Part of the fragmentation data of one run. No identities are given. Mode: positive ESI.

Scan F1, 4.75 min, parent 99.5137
76.9323, 104
81.9400, 101
88.0032, 67
92.9497, 369
97.0111, 999

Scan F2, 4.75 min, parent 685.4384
79.0571, 67
83.0860, 99
86.0980, 110
92.0332, 55
95.0523, 57
95.0840, 100
97.0254, 60
99.0459, 52
109.1020, 93
124.0919, 67
153.1277, 58
184.0742, 60
217.0753, 54
230.2013, 57
243.9040, 58
282.2418, 62
301.0667, 60
304.1072, 64
327.0811, 74
328.0813, 54
379.8114, 79
384.1508, 113
440.2088, 61
553.3395, 64
682.4481, 62
683.3649, 74
683.4398, 71
685.4386, 999

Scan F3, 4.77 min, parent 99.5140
76.9328, 166
80.9385, 79
82.9375, 62
88.0074, 101
88.9796, 48
97.0121, 999

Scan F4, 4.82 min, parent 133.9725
76.9332, 78
80.0474, 87
83.0595, 75
90.0068, 112
92.9465, 306
100.9496, 216
106.0644, 70
119.0349, 63
119.9559, 51
123.9656, 999
128.9691, 53

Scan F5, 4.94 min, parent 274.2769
79.0529, 103
82.0662, 154
91.0565, 229
94.0419, 150
94.0678, 120
106.0886, 86
131.0725, 96
132.0816, 89
134.9937, 68
135.0279, 144
135.1161, 113
148.0865, 113
149.1218, 75
193.1110, 110
212.2421, 113
256.2656, 123
274.2749, 999

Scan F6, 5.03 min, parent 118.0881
80.9466, 83
91.0492, 39
94.9464, 81
98.9535, 85
105.9465, 46
118.0882, 999

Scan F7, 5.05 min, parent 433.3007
142.0951, 127
179.0086, 162
180.9789, 380
182.9907, 138
194.9913, 136
196.9773, 148
197.0118, 605
198.0138, 302
198.9916, 363
199.1637, 108
200.9901, 134
213.0095, 713
214.0120, 164
214.9855, 715
215.0259, 195
215.9864, 185
217.0041, 289
229.0032, 999
230.0030, 176
230.9926, 164
231.0180, 223
232.0197, 134
232.9958, 560
247.0148, 877
248.0184, 115
249.0006, 120
267.0946, 213
433.2986, 370

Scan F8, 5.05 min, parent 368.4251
81.0350, 71
83.0855, 78
95.0855, 74
102.9722, 100
108.0795, 64
116.9849, 81
117.0576, 88
118.0554, 71
120.1050, 64
121.0680, 67
131.0840, 76
135.1179, 81
155.0835, 62
167.0034, 76
167.0573, 69
187.1140, 88
199.9671, 95
200.2006, 52
201.1628, 95
220.8661, 83
227.0237, 71
266.9990, 57
279.1247, 52
304.1741, 50
325.2141, 52
328.1075, 55
342.1814, 71
368.4249, 999

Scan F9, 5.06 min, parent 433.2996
79.0235, 99
81.0700, 91
164.9859, 106
179.0020, 170
180.9793, 311
181.9869, 193
194.9981, 464
196.9773, 155
197.0129, 800
198.0163, 203
198.9949, 721
201.0038, 100
213.0095, 999
214.0093, 108
214.9869, 763
215.9867, 170
217.0066, 327
225.0391, 93
229.0043, 576
230.0021, 155
231.0002, 126
231.0134, 145
232.9976, 385
247.0138, 489
248.0175, 153
249.0022, 128
267.0917, 215
281.1050, 104

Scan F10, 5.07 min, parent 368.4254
79.0569, 70
81.0722, 70
83.0625, 75
95.0886, 104
105.0700, 66
111.0438, 47
112.0484, 108
116.9837, 66
121.0686, 54
130.1588, 61
131.0726, 90
146.1088, 84
160.0726, 77
161.1400, 59
166.9847, 77
185.9704, 50
197.1365, 59
199.1474, 104
201.0949, 56
203.1871, 75
214.0163, 106
249.0004, 63
273.1329, 59
285.0150, 102
301.1686, 63
349.2707, 63
366.3758, 52
368.4263, 999

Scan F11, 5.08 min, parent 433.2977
107.0844, 78
121.1059, 71
164.9872, 76
179.0029, 206
179.0300, 78
180.9826, 109
182.9978, 113
194.9968, 139
196.9802, 139
197.0108, 263
198.0117, 134
198.9934, 178
199.9962, 73
210.9961, 112
213.0080, 999
214.0054, 246
214.9892, 201
215.0207, 150
215.9892, 95
217.0044, 186
229.0028, 630
230.0046, 227
230.9989, 127
232.9990, 243
234.9949, 108
247.0133, 367
267.0971, 95
433.2971, 255

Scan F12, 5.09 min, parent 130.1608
88.0061, 95
93.0057, 95
98.9523, 267
106.0158, 175
116.9714, 95
121.9671, 999
126.9674, 95
130.1640, 106

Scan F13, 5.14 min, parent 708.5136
83.0877, 144
91.0572, 107
95.0878, 107
121.0632, 128
227.0484, 130
233.0030, 91
251.0501, 233
299.0580, 90
307.1106, 172
311.2996, 365
312.3030, 144
327.0797, 913
328.0888, 90
383.1406, 999
384.1454, 262
439.2055, 776
440.1972, 245
495.2680, 913
496.2718, 542
551.3311, 588
552.3289, 88
553.3398, 95
607.3889, 585
608.4029, 306
663.4097, 95
663.4622, 206
664.4475, 128
708.5116, 296

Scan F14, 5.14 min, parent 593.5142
81.0683, 44
91.0594, 68
123.1181, 50
164.9885, 72
184.0780, 56
194.9975, 58
197.0155, 76
198.9935, 158
201.0039, 59
213.0146, 99
214.9870, 63
229.0047, 144
231.0057, 78
232.9987, 70
247.0145, 136
270.2798, 63
274.9891, 72
299.0625, 47
308.2978, 43
309.3271, 83
310.3119, 529
311.3147, 93
312.3258, 65
322.3139, 57
325.0864, 47
340.2655, 43
434.3028, 74
593.5089, 999

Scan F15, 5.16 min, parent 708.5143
81.0697, 139
91.0579, 139
95.0877, 119
189.1627, 79
251.0518, 203
283.2712, 104
285.0120, 84
300.0683, 133
302.0603, 94
311.2886, 157
312.3008, 86
327.0801, 700
328.0831, 296
383.1420, 597
384.1563, 79
439.2021, 628
440.2029, 219
495.2682, 999
496.2670, 510
497.2898, 79
551.3314, 525
552.3275, 229
607.3959, 517
608.3928, 108
663.4556, 271
664.4625, 160
704.5894, 75
708.5171, 211

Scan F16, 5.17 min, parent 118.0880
76.9369, 194
86.9481, 139
92.0475, 135
94.9445, 234
95.9512, 143
98.9497, 127
100.0781, 119
100.1136, 238
118.0869, 999

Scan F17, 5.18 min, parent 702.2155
83.0503, 107
91.0583, 776
92.0586, 108
167.0559, 203
223.0643, 156
225.0449, 999
226.0473, 174
227.0239, 102
227.0400, 103
239.0969, 95
254.9979, 105
281.0531, 131
283.0298, 242
284.0356, 165
285.0131, 509
286.0144, 148
287.0021, 97
299.0631, 822
300.0637, 332
311.2927, 199
343.0056, 105
344.9815, 92
355.0724, 503
356.0690, 116
359.0291, 347
360.0311, 105
371.1046, 230
429.0937, 99

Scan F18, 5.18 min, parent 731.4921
81.0728, 312
91.0558, 172
93.0726, 256
95.0876, 240
97.0642, 160
109.1016, 272
119.0893, 160
124.9994, 156
149.1310, 172
153.1353, 180
181.0813, 184
185.1089, 152
214.1570, 168
291.2518, 156
311.2936, 164
327.0787, 192
331.0571, 228
439.2086, 408
495.2661, 272
496.2684, 228
551.3149, 176
607.3887, 212
664.4711, 200
686.4400, 999
687.4432, 979
710.6487, 180
729.5663, 344
731.4813, 168

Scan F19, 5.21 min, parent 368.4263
79.0555, 61
80.0625, 68
83.0840, 78
91.0567, 64
95.0892, 45
144.9702, 70
151.1219, 64
159.1187, 78
165.0853, 51
170.0960, 70
172.1711, 70
181.1576, 53
183.1196, 55
198.9916, 44
200.0728, 61
215.0117, 64
241.1410, 53
249.9059, 45
257.2317, 30
266.9943, 63
283.2383, 49
311.2062, 49
352.2220, 61
366.3725, 110
368.4268, 999

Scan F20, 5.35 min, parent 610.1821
79.0227, 85
91.0589, 753
107.0919, 82
125.0978, 88
149.0452, 176
167.0558, 446
239.0971, 284
266.9979, 178
268.9778, 87
281.0544, 114
282.2847, 116
283.0334, 139
283.2597, 130
284.2755, 86
285.0110, 289
299.0606, 343
309.2797, 185
310.3050, 126
355.0706, 531
356.0707, 143
373.0814, 86
400.9787, 92
415.0391, 91
418.9984, 137
607.4305, 95
607.5273, 999
608.5324, 299
610.1905, 170

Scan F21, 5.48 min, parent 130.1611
75.1007, 69
85.0382, 76
96.0081, 67
97.0124, 136
98.9518, 123
106.0155, 138
107.9496, 69
111.0215, 99
115.9623, 65
118.9674, 71
121.9664, 999

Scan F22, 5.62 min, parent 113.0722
79.0528, 148
83.0580, 537
89.0033, 364
90.9403, 192
92.0498, 123
96.0592, 182
98.0060, 664
99.0054, 202
100.0124, 212
104.9529, 133
107.0136, 999
113.0710, 537

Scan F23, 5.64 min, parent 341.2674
77.0375, 80
81.0684, 120
82.0306, 106
83.0496, 126
87.0421, 133
88.0764, 110
94.0778, 146
105.0349, 139
106.0559, 129
121.0898, 100
122.1056, 110
134.9990, 116
135.0464, 143
135.1146, 106
159.1118, 83
167.1444, 93
182.0591, 93
184.1721, 83
186.1263, 86
197.0441, 90
208.0352, 76
216.1359, 93
225.0426, 183
231.0151, 133
298.9792, 116
320.0375, 96
339.2804, 76
341.2674, 999

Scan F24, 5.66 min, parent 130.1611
80.9381, 97
83.0876, 149
85.0408, 219
97.0109, 83
106.0159, 132
113.0584, 111
121.9676, 999
126.9703, 66

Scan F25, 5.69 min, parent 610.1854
91.0589, 999
92.0593, 116
149.0494, 184
161.1314, 120
167.0549, 697
221.0881, 158
239.0947, 143
255.2344, 111
266.9951, 96
268.9814, 137
269.9814, 120
282.2821, 169
283.0303, 212
283.2884, 167
284.0341, 100
285.0071, 565
299.0583, 126
300.0664, 216
301.0659, 115
310.3070, 148
324.3238, 139
355.0720, 306
356.0754, 160
357.0626, 101
402.9677, 225
420.0056, 96
607.5212, 543
608.5529, 161

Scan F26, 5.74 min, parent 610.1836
81.0714, 198
91.0584, 309
121.0969, 184
135.9171, 166
149.0477, 224
167.0561, 999
168.0590, 291
169.0598, 137
225.0484, 125
239.0946, 553
255.2363, 233
268.9787, 259
279.9939, 143
283.2682, 425
285.0121, 393
299.0630, 667
308.2906, 149
310.3005, 140
352.3549, 207
355.0716, 507
356.0699, 227
373.0791, 154
403.9626, 131
417.2211, 195
418.9879, 186
606.5891, 149
607.5345, 504
608.5273, 268

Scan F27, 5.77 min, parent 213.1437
79.0233, 123
83.0894, 108
95.0138, 131
113.0183, 482
114.0133, 123
115.0353, 81
117.0439, 143
119.0504, 96
120.0791, 100
125.0560, 81
125.0731, 93
129.0493, 999
130.0580, 309
130.9798, 135
131.0268, 66
143.0827, 150
145.0410, 108
167.0728, 131
170.0985, 96
170.1964, 185
173.0841, 123
179.1074, 251
180.1065, 123
184.1087, 108
187.1206, 116
197.1089, 181
198.1273, 127
213.1466, 343

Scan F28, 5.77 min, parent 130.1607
78.0380, 82
80.9426, 152
85.0386, 79
98.9525, 226
106.0146, 50
107.9451, 79
108.9470, 59
115.9684, 138
116.9750, 88
121.9680, 999
124.9708, 111
130.1581, 214

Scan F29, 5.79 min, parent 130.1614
85.0408, 104
96.0798, 78
97.0112, 225
98.9515, 166
106.0132, 42
106.1047, 111
115.9660, 127
121.9670, 999
130.1607, 75

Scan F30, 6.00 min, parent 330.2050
83.0628, 180
84.0422, 109
98.9838, 105
107.0637, 128
124.0898, 999
135.9700, 120
146.0715, 124
148.0902, 199
149.0924, 109
165.1136, 176
166.0946, 64
166.1193, 360
184.9530, 41
199.1008, 109
205.1038, 180
207.1240, 252
212.1195, 79
224.1320, 135
240.2723, 101
241.8882, 79
245.8978, 86
288.0981, 113
311.3203, 86
328.2646, 116
328.3203, 75
330.2060, 150

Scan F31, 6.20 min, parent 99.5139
74.9390, 88
78.9993, 59
86.0084, 43
88.0057, 250
89.0050, 82
90.9442, 65
92.9480, 146
96.0090, 57
97.0108, 999
97.0885, 58
97.9604, 43
98.0085, 251

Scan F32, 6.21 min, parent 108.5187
78.0019, 60
86.0070, 191
87.0056, 999
88.0073, 70
90.9479, 161
95.0135, 209
96.0101, 903
97.0113, 179
99.9488, 107
104.0184, 62
105.0164, 223
106.0150, 46

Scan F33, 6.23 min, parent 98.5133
74.9379, 102
77.9998, 56
84.0051, 139
87.0056, 839
88.0054, 179
90.9481, 564
92.9481, 112
95.0112, 55
96.0109, 999
97.0107, 951

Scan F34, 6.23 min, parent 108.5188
86.0079, 76
87.0053, 872
90.9486, 61
95.0133, 190
96.0104, 999
97.0114, 42
99.9496, 60
104.0159, 40
105.0159, 147
106.0160, 47

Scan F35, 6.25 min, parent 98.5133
78.0008, 63
87.0052, 999
88.0054, 162
88.9530, 45
90.9482, 633
92.9499, 67
94.0098, 46
96.0104, 985
97.0105, 659

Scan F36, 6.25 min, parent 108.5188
86.0078, 169
87.0053, 955
90.9481, 60
95.0132, 154
96.0104, 999
99.9486, 59
105.0158, 137

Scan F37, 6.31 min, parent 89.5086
84.0047, 71
85.0054, 51
87.0057, 999

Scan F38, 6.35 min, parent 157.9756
74.9354, 128
74.9527, 195
76.9320, 175
90.9491, 999
92.9485, 476
93.0702, 144
97.9690, 619
98.9005, 182
100.9427, 163
102.0918, 153
107.9500, 172
108.9591, 664
110.9623, 182
113.9654, 274
114.9473, 150
114.9717, 121
115.9689, 211
117.9576, 185
118.9395, 115
128.9494, 134
131.9747, 523
133.9730, 160
142.9489, 121
146.9626, 153
148.9803, 124
149.9814, 230
153.9570, 195
154.9689, 112

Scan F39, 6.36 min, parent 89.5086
84.0042, 41
85.0032, 57
86.0086, 97
87.0057, 999
88.0049, 40

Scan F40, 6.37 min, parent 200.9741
83.9311, 155
89.9403, 289
90.9493, 595
95.0153, 155
100.8949, 127
107.9297, 148
107.9516, 299
108.9597, 661
114.9468, 137
114.9732, 295
115.9796, 552
126.9710, 141
128.9546, 584
131.9724, 464
132.9611, 999
133.9659, 436
133.9934, 295
135.9541, 179
140.9489, 158
142.9677, 179
146.9646, 492
149.9830, 204
150.9794, 155
155.9734, 440
158.9581, 264
159.9464, 179
176.9716, 229
177.9570, 229

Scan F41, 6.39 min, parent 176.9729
83.0531, 129
84.9446, 94
90.9490, 729
91.0560, 999
95.9737, 100
105.0431, 76
108.9554, 208
113.9650, 267
114.9043, 114
114.9619, 100
119.0513, 448
124.0896, 179
130.9203, 135
131.9755, 337
132.9199, 76
134.0625, 94
135.9315, 108
140.9595, 196
147.0817, 88
148.0894, 410
153.9384, 363
155.9766, 108
164.9832, 100
166.9593, 97
167.0027, 97
168.9827, 100
169.9619, 85
171.9480, 132

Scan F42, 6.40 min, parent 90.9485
74.9412, 143
76.9369, 254
87.0057, 237
88.0052, 700
89.0004, 197
90.9496, 999

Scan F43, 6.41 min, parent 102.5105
83.0067, 289
86.0196, 312
88.0244, 624
89.9984, 258
91.0002, 578
91.9999, 242
94.0129, 297
97.0330, 273
97.9485, 133
98.9505, 140
99.0062, 999
100.0049, 929

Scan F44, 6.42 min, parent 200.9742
87.0345, 264
90.9489, 751
96.9391, 156
100.9443, 248
107.9499, 536
108.9559, 483
114.9457, 372
114.9714, 296
115.9822, 404
116.9713, 204
125.9596, 304
128.9532, 811
130.9445, 156
131.9374, 188
131.9757, 651
132.9628, 999
133.9658, 180
133.9924, 308
137.9660, 200
146.9644, 428
148.9789, 192
149.9919, 208
153.9582, 431
158.9626, 220
158.9994, 244
159.9499, 168
159.9670, 208
170.1024, 176

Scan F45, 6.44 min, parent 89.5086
75.9973, 47
82.9979, 52
84.0053, 85
85.0027, 82
87.0058, 999
88.0082, 58

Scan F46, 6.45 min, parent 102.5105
77.9426, 73
82.9962, 255
85.0523, 82
88.0231, 219
89.9971, 114
91.0042, 365
91.9993, 178
97.0307, 999
100.0075, 173
100.9403, 105

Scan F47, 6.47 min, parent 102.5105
75.0102, 336
76.9467, 187
77.0654, 187
79.0192, 663
82.0277, 392
84.9590, 598
88.0262, 980
90.9478, 149
91.0055, 383
92.0033, 308
97.0293, 999
99.0086, 290
100.0065, 756

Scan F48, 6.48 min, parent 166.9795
80.0511, 40
84.9612, 999
85.9456, 163
90.9487, 145
101.9430, 40
102.9699, 141
103.9568, 88
113.9770, 44
117.9561, 47
119.9517, 80
124.0865, 181
131.9767, 59
138.9710, 47
138.9914, 113
140.9773, 42

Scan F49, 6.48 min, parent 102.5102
74.9338, 72
74.9757, 137
77.9117, 104
78.1096, 85
78.9305, 118
79.0214, 229
80.9331, 118
86.0219, 118
87.0061, 137
87.0856, 62
88.0246, 999
90.0013, 131
91.0016, 320
91.9988, 421
92.9467, 82
92.9999, 114
96.9441, 95
97.0292, 829
98.0563, 127
98.9421, 183
99.0065, 127
100.0072, 225
101.0063, 124

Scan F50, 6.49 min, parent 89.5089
75.0025, 57
78.0007, 93
84.0022, 82
85.0022, 76
87.0057, 999
87.0815, 40
87.9474, 40

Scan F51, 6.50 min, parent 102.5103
78.9302, 100
84.9614, 309
86.0221, 200
87.0179, 224
88.0231, 999
89.0275, 147
90.0012, 157
91.0032, 561
91.0334, 157
91.9484, 181
92.0005, 371
95.0297, 81
97.0292, 533
99.0061, 542
100.0078, 181
101.0056, 285

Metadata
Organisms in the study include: Mus musculus, Trypanosoma cruzi
Instrument: maXis
Title: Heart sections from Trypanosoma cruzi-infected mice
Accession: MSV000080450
